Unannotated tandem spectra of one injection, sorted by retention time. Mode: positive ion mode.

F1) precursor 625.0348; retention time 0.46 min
M/Z = 477.9893 540.0057 622.0292 623.0316
Intensity = 4 12 100 18

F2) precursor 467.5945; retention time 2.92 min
M/Z = 81.0356 112.0513 120.0821 128.0690 130.0498 136.0622 137.0651 138.0530 152.0561 173.0920 216.0881 223.1559
Intensity = 5 30 6 5 4 100 7 6 7 10 21 4

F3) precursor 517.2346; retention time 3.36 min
M/Z = 86.0974 102.0559 116.0713 183.1124 184.1153 187.0728 201.1222 211.1070 227.1010 228.1357 229.1180 312.1555 313.1587 340.1510 341.1534 455.2151
Intensity = 6 6 7 100 10 4 5 12 6 7 4 92 18 41 10 14

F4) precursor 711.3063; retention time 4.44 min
M/Z = 343.1655 344.1694 464.2182 465.2237 466.2324 467.2394 589.3021 711.3044
Intensity = 100 24 8 6 9 5 7 50

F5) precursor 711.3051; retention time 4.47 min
M/Z = 343.1650 344.1684 464.2163 465.2258 466.2311 467.2414 586.2244 589.3008 711.3042
Intensity = 100 23 11 8 8 4 4 9 48

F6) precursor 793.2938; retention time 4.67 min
M/Z = 301.1164 302.1474 317.1480 319.1283 327.1357 419.1466 427.1480 445.1608 446.1648 517.2469 518.2458 535.2544 536.2605 549.1503 567.1639 568.1676 575.2594 585.1696 593.2614 594.2671 617.2615 635.2714 639.2433 653.2809 654.2840 657.2601 671.2968 793.2976
Intensity = 6 4 6 11 4 15 7 100 25 16 9 33 11 6 19 6 5 5 13 6 5 6 7 25 11 8 5 9

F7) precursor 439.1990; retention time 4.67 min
M/Z = 84.0465 116.0322 120.0815 124.0747 129.1028 136.0762 180.0484 197.0745 198.0549 198.0727 199.0703 296.1423 297.1452 298.1422 313.0828 324.1391 343.1606
Intensity = 5 4 5 8 16 5 21 49 6 8 5 100 18 6 6 5 5

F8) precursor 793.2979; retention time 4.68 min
M/Z = 86.0977 301.1186 303.1391 317.1503 319.1284 327.1357 419.1451 427.1504 445.1610 446.1648 517.2442 518.2484 535.2562 536.2593 549.1550 567.1640 568.1676 575.2494 593.2598 594.2637 617.2673 635.2693 639.2479 653.2791 654.2877 657.2573 671.2904 793.2971
Intensity = 5 9 5 11 13 6 19 15 100 29 23 9 36 8 6 24 9 6 13 6 6 6 6 24 10 8 6 8

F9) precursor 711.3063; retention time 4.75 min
M/Z = 180.1013 301.1538 303.1721 343.1652 420.2274 438.2054 450.2005 463.2081 464.2177 465.2223 466.2323 467.2327 468.1972 496.1919 497.1953 498.2001 541.2213 584.2066 585.2119 586.2203 587.2249 587.2910 588.2255 589.2977 590.3062 691.2845 709.2895 711.3066
Intensity = 12 22 5 31 24 10 11 11 50 30 23 8 7 19 19 8 10 98 100 90 43 8 15 7 6 5 78 40

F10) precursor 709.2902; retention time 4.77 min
M/Z = 136.0765 180.1023 301.1550 303.1693 343.1642 404.1968 419.1258 420.2286 421.2300 438.2063 446.2143 450.1978 463.2092 464.2194 465.2273 466.2342 467.2295 468.1938 496.1898 497.2010 541.2214 584.2059 585.2141 586.2189 587.2255 588.2276 589.3031 709.2911
Intensity = 8 12 12 7 26 6 7 14 6 10 6 15 11 47 25 27 11 7 22 24 11 97 97 100 50 15 15 75

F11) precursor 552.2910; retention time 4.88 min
M/Z = 86.0976 104.1069 120.0797 129.1002 184.0731 185.0768 185.1605 258.1100 355.0374 437.2195 534.2859 552.2915
Intensity = 5 36 4 4 100 7 4 5 6 4 15 44

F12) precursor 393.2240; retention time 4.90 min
M/Z = 84.0801 86.0989 105.0024 110.0712 120.0814 136.0774 333.0629 343.1695 391.2119 393.2252
Intensity = 7 6 5 8 6 6 8 12 12 100

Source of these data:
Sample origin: Kyphosus vaigiensis
Mass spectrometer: maXis
Preparation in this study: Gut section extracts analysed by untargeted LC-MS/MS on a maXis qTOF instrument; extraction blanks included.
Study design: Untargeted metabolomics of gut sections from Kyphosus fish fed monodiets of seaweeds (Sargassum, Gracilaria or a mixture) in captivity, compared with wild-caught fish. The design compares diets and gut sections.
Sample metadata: material: hindgut; treatment: Gracilaria diet; setting: farmed
Dataset: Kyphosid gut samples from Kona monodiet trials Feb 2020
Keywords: fish, seaweed, digestion, metabolomics
MassIVE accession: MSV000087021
